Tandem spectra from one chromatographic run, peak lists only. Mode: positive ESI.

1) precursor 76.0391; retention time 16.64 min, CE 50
[76.0394, 100]|[52.7286, 59]|[45.7936, 57]|[42.2339, 52]|[53.9837, 51]|[47.1969, 51]

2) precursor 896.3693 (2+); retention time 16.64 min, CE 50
[228.4272, 100]|[1353.1594, 99]|[1192.3513, 93]|[170.5517, 84]|[299.2608, 80]|[637.9797, 80]

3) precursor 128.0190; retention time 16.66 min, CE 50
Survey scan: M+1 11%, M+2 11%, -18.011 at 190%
[82.0651, 100]

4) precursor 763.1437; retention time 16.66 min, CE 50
[110.0713, 100]|[84.0808, 72]|[120.0812, 35]|[86.0964, 34]|[117.0505, 33]|[160.0190, 30]

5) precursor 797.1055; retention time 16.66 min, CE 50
[500.8658, 100]

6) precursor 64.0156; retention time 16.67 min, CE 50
[47.2183, 100]

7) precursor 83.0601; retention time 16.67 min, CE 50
[42.0338, 100]|[83.0604, 30]

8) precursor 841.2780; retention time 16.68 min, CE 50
[838.1721, 100]|[767.4470, 93]|[654.3569, 63]

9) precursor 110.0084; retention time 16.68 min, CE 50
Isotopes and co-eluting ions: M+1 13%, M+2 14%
[70.1199, 100]|[49.2581, 94]|[76.7506, 92]|[50.0851, 88]

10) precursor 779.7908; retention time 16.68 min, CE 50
[538.5603, 100]

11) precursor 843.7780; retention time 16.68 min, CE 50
[702.8994, 100]|[558.5339, 78]|[569.6859, 67]

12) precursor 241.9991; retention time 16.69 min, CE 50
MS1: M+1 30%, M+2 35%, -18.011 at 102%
[102.7863, 100]|[77.3880, 96]|[62.0051, 92]|[51.0230, 89]|[85.4715, 85]

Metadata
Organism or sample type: Homo sapiens (uninfected)
Acquired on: Thermo Orbitrap Exploris 240
Health: uninfected
Time: 8 h
Dose: 41 µM
Material: red blood cells
Sample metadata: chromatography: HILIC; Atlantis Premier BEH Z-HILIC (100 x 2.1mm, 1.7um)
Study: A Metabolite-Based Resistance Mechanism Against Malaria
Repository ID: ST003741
